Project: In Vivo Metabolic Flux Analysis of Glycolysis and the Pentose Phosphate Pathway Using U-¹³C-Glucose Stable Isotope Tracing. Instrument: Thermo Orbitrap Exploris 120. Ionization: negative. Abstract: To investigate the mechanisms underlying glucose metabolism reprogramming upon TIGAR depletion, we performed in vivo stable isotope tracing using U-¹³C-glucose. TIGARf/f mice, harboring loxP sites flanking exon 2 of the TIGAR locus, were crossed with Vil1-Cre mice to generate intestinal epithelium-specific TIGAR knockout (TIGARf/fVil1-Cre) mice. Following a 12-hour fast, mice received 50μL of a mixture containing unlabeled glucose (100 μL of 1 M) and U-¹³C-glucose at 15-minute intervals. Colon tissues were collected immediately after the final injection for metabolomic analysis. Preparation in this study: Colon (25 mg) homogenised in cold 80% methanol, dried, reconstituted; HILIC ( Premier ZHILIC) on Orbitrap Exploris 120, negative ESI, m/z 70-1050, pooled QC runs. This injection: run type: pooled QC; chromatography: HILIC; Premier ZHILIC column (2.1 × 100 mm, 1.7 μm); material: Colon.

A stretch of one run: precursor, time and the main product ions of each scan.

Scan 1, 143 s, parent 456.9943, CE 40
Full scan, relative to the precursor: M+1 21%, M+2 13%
strong [> 25 %]: 202.0788 / 203.0870 / 201.0713
medium [5–25 %]: 100.9339
weak [≤ 5 %]: 181.9897 / 208.9661 / 128.9268 / 444.7585 / 359.0170 / 50.0101 / 384.6971

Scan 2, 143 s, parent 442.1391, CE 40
strong [> 25 %]: 202.0788 / 203.0870 / 201.0717
medium [5–25 %]: 132.0128
weak [≤ 5 %]: 201.0277 / 158.9651

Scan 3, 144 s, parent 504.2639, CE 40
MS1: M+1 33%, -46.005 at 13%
strong [> 25 %]: 202.0788 / 203.0868 / 201.0718
medium [5–25 %]: 504.2654
weak [≤ 5 %]: 202.1032 / 119.0164

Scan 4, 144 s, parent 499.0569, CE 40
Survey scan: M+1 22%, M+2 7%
strong [> 25 %]: 202.0788 / 203.0867 / 201.0718
weak [≤ 5 %]: 201.0262 / 143.0388

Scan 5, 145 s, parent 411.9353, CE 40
strong [> 25 %]: 202.0788 / 203.0868 / 201.0719
medium [5–25 %]: 59.0139 / 235.9741
weak [≤ 5 %]: 65.0203

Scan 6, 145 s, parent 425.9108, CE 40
strong [> 25 %]: 202.0788 / 203.0867 / 201.0714
medium [5–25 %]: 149.9197
weak [≤ 5 %]: 157.9413

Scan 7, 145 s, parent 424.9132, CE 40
strong [> 25 %]: 202.0788 / 203.0870 / 201.0717
weak [≤ 5 %]: 148.9222 / 104.9317 / 201.0305

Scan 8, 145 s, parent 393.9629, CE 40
strong [> 25 %]: 202.0788 / 203.0868 / 201.0718 / 217.0032
medium [5–25 %]: 59.0139 / 174.9930
weak [≤ 5 %]: 202.0541 / 93.9318 / 201.0275

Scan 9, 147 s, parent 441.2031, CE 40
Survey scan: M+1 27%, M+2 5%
strong [> 25 %]: 441.2021 / 202.0788 / 203.0867 / 201.0720
medium [5–25 %]: 254.1545
weak [≤ 5 %]: 294.1495 / 130.0868 / 96.9597

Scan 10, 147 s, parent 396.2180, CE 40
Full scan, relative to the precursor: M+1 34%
strong [> 25 %]: 202.0788 / 203.0868 / 396.2181 / 201.0719
weak [≤ 5 %]: 380.1876 / 351.1989 / 202.0539

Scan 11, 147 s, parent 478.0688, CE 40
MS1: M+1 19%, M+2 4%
strong [> 25 %]: 202.0788 / 203.0865 / 201.0716
medium [5–25 %]: 220.9929 / 91.9140 / 320.0244 / 276.0349 / 132.9044 / 97.0048 / 157.0372 / 346.9774
weak [≤ 5 %]: 202.1030 / 345.0509 / 114.0308

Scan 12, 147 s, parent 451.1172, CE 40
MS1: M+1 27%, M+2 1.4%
strong [> 25 %]: 203.0869 / 202.0788 / 201.0719
medium [5–25 %]: 391.0934 / 220.9933 / 213.9922 / 91.9137
weak [≤ 5 %]: 117.9164 / 320.0223 / 276.0368 / 260.0024

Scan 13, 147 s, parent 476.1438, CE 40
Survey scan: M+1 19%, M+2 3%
strong [> 25 %]: 202.0788 / 203.0866 / 345.0492 / 157.0367 / 97.0044 / 248.0217 / 230.0109 / 114.0309 / 201.0706 / 328.0225
medium [5–25 %]: 126.9347 / 302.0439 / 102.9477 / 303.0276

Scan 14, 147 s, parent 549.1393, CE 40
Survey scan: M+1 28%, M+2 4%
strong [> 25 %]: 202.0788 / 203.0866 / 201.0709
medium [5–25 %]: 157.0360 / 391.0951 / 345.0504 / 97.0044 / 303.0075 / 126.9350 / 418.0466 / 127.9432 / 230.0114 / 248.0227 / 170.9482

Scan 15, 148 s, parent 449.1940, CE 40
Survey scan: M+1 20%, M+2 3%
strong [> 25 %]: 202.0788 / 203.0867 / 201.0718 / 130.0874 / 336.1115
medium [5–25 %]: 189.0207 / 318.1006 / 449.1926 / 201.0273
weak [≤ 5 %]: 215.0244 / 59.0141 / 272.0991 / 187.0064 / 207.0313

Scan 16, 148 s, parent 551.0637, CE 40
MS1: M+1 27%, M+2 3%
strong [> 25 %]: 203.0866 / 202.0788 / 201.0715
medium [5–25 %]: 349.0302 / 293.9906
weak [≤ 5 %]: 163.9223 / 126.9351 / 75.8895 / 292.8619

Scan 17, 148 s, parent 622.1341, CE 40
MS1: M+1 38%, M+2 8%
strong [> 25 %]: 202.0788 / 203.0863 / 201.0711
medium [5–25 %]: 464.0933 / 303.0056
weak [≤ 5 %]: 360.7657 / 474.3181 / 418.0422 / 519.4858 / 219.0817 / 231.0278 / 264.8706

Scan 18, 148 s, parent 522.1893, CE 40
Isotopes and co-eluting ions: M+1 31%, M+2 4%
strong [> 25 %]: 203.0867 / 202.0788 / 201.0716
medium [5–25 %]: 391.0978 / 85.9448 / 158.9264 / 216.0101
weak [≤ 5 %]: 213.9941 / 203.0583 / 73.0486

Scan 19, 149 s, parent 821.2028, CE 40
strong [> 25 %]: 203.0866 / 202.0788 / 201.0716
medium [5–25 %]: 345.0499
weak [≤ 5 %]: 412.6704 / 452.1474 / 772.8138 / 543.5605 / 230.8108

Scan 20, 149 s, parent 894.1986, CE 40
strong [> 25 %]: 203.0863 / 202.0788 / 201.0714
weak [≤ 5 %]: 307.2507 / 289.8320 / 460.0119 / 327.7892 / 313.3440

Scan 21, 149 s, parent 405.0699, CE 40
strong [> 25 %]: 202.0788 / 203.0868 / 80.9652 / 201.0719
medium [5–25 %]: 97.0048 / 157.0368 / 126.9355
weak [≤ 5 %]: 328.0234 / 248.9058 / 316.8783

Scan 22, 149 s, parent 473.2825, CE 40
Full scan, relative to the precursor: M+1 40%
strong [> 25 %]: 202.0788 / 203.0865 / 201.0712
medium [5–25 %]: 473.2805
weak [≤ 5 %]: 202.0542

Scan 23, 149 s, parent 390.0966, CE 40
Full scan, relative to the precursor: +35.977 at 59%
strong [> 25 %]: 202.0788 / 203.0868 / 201.0715
medium [5–25 %]: 212.9973 / 344.0949
weak [≤ 5 %]: 130.0873 / 201.0299

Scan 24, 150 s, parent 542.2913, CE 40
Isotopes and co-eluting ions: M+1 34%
strong [> 25 %]: 202.0788 / 203.0869 / 201.0709
medium [5–25 %]: 542.2903
weak [≤ 5 %]: 201.0238

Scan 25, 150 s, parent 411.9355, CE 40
strong [> 25 %]: 202.0788 / 203.0869 / 201.0719
medium [5–25 %]: 59.0139 / 235.9741
weak [≤ 5 %]: 107.8977 / 108.0867

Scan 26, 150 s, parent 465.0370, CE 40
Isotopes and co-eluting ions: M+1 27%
strong [> 25 %]: 203.0865 / 202.0788 / 201.0713
medium [5–25 %]: 59.0140
weak [≤ 5 %]: 288.0780 / 288.0144 / 130.0879 / 209.8498 / 104.0968 / 388.4451

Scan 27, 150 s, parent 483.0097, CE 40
strong [> 25 %]: 203.0869 / 202.0788 / 201.0716
medium [5–25 %]: 59.0141
weak [≤ 5 %]: 201.0262 / 265.0390 / 382.9431

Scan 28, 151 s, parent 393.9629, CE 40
strong [> 25 %]: 202.0788 / 203.0868 / 201.0716 / 217.0032 / 59.0139
medium [5–25 %]: 174.9928
weak [≤ 5 %]: 52.9952 / 369.3370 / 302.7848

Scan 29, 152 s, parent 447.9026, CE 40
strong [> 25 %]: 202.0788 / 203.0868 / 201.0716
weak [≤ 5 %]: 201.0266

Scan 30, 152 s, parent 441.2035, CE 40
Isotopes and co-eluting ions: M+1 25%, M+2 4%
strong [> 25 %]: 441.2022 / 202.0788 / 203.0865
medium [5–25 %]: 201.0713 / 254.1539
weak [≤ 5 %]: 294.1491 / 365.2143 / 384.1351 / 196.1145 / 173.1998 / 65.9983

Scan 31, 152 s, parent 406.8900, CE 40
strong [> 25 %]: 203.0869 / 202.0788 / 201.0714
weak [≤ 5 %]: 201.0269 / 202.1033 / 80.9654

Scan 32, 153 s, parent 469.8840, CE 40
strong [> 25 %]: 202.0788 / 203.0867 / 201.0716
weak [≤ 5 %]: 346.8693

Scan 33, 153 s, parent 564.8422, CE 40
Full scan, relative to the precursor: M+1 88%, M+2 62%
strong [> 25 %]: 202.0788 / 203.0869 / 201.0714
weak [≤ 5 %]: 202.0542

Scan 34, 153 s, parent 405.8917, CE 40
strong [> 25 %]: 202.0788 / 203.0868 / 201.0713
medium [5–25 %]: 80.9651
weak [≤ 5 %]: 202.1032 / 201.0936 / 201.0260

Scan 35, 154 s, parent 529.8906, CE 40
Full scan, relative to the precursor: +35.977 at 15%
strong [> 25 %]: 202.0788 / 203.0870 / 201.0717
weak [≤ 5 %]: 202.1037 / 202.0536

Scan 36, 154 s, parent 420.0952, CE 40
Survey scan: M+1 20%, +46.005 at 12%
strong [> 25 %]: 202.0788 / 203.0869 / 201.0716

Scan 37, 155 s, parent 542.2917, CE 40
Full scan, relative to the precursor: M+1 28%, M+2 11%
strong [> 25 %]: 202.0788 / 203.0868 / 201.0719
medium [5–25 %]: 542.2922
weak [≤ 5 %]: 202.0542 / 201.0245

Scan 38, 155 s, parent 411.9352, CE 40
strong [> 25 %]: 202.0788 / 203.0870 / 201.0716
medium [5–25 %]: 59.0138 / 235.9757
weak [≤ 5 %]: 202.1030 / 234.9783

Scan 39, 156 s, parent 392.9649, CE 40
strong [> 25 %]: 202.0788 / 203.0869 / 201.0713
medium [5–25 %]: 217.0033 / 59.0139
weak [≤ 5 %]: 174.9932

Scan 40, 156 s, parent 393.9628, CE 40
strong [> 25 %]: 203.0867 / 202.0788 / 201.0716 / 217.0031
medium [5–25 %]: 59.0139 / 174.9930

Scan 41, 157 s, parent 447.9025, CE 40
strong [> 25 %]: 202.0788 / 203.0870 / 201.0720
weak [≤ 5 %]: 345.8726

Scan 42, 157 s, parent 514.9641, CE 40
strong [> 25 %]: 202.0788 / 203.0870 / 201.0710
weak [≤ 5 %]: 202.0537 / 201.0243 / 203.0515

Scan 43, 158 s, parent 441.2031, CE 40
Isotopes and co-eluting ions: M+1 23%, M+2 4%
strong [> 25 %]: 202.0788 / 203.0868 / 441.2031 / 201.0716
weak [≤ 5 %]: 294.1493

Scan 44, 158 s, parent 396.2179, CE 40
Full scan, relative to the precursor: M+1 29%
strong [> 25 %]: 202.0788 / 203.0867 / 201.0714 / 396.2193
weak [≤ 5 %]: 203.1111 / 202.0541

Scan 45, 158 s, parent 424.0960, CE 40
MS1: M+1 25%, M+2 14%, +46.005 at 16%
strong [> 25 %]: 202.0788 / 203.0868 / 201.0717
medium [5–25 %]: 364.0743 / 150.0419 / 232.0338
weak [≤ 5 %]: 282.0844

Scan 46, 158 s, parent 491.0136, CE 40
strong [> 25 %]: 202.0788 / 203.0870 / 201.0716
medium [5–25 %]: 152.0028
weak [≤ 5 %]: 202.1034

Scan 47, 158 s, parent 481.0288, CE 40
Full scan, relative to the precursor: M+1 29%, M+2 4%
strong [> 25 %]: 202.0788 / 203.0871 / 201.0714
weak [≤ 5 %]: 399.0243 / 202.1032 / 202.0540 / 201.0935

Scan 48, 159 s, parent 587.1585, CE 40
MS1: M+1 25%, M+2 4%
strong [> 25 %]: 203.0869 / 202.0788 / 201.0718
medium [5–25 %]: 150.0427 / 282.0842
weak [≤ 5 %]: 202.0572 / 201.0277

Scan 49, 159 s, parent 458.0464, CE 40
strong [> 25 %]: 202.0788 / 203.0869 / 201.0712
medium [5–25 %]: 152.0026
weak [≤ 5 %]: 202.1034

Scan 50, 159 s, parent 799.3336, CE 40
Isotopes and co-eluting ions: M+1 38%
strong [> 25 %]: 202.0788 / 203.0867 / 201.0714

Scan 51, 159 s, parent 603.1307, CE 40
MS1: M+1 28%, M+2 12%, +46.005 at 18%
strong [> 25 %]: 202.0788 / 203.0869 / 201.0714
weak [≤ 5 %]: 150.0425

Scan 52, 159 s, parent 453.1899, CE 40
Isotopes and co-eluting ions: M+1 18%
strong [> 25 %]: 203.0871 / 202.0788 / 201.0714
medium [5–25 %]: 453.1902
weak [≤ 5 %]: 150.0426 / 282.0861 / 202.0542

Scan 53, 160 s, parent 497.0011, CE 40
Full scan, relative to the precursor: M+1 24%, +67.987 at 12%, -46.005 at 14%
strong [> 25 %]: 202.0788 / 203.0867 / 201.0717

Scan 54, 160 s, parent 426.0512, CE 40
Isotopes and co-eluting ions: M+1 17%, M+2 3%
strong [> 25 %]: 202.0788 / 203.0867 / 201.0717
medium [5–25 %]: 334.0045 / 128.0356
weak [≤ 5 %]: 186.9687

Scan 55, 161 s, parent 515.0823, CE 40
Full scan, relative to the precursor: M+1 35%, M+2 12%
strong [> 25 %]: 202.0788 / 203.0868 / 201.0714
medium [5–25 %]: 334.0045
weak [≤ 5 %]: 202.0538 / 128.0351 / 186.9678 / 372.0238

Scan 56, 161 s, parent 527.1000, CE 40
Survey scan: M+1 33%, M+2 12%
strong [> 25 %]: 202.0788 / 203.0865 / 201.0714
medium [5–25 %]: 334.0050 / 186.9681
weak [≤ 5 %]: 313.9958 / 202.1033 / 203.1110 / 201.0263 / 128.0362

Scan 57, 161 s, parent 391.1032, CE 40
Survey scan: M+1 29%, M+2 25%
strong [> 25 %]: 202.0788 / 203.0868 / 201.0712
medium [5–25 %]: 299.0564 / 128.0357 / 391.1049 / 210.0269
weak [≤ 5 %]: 241.9378

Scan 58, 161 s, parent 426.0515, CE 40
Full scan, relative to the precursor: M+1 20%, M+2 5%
strong [> 25 %]: 202.0788 / 203.0870 / 201.0714
medium [5–25 %]: 335.0054 / 128.0356

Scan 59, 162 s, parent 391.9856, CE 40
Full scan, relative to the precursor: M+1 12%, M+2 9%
strong [> 25 %]: 202.0788 / 203.0867 / 201.0712
medium [5–25 %]: 242.9349 / 183.9211 / 260.9460
weak [≤ 5 %]: 127.8721

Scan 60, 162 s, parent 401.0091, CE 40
strong [> 25 %]: 202.0788 / 203.0868 / 201.0716
weak [≤ 5 %]: 219.9340 / 202.1034
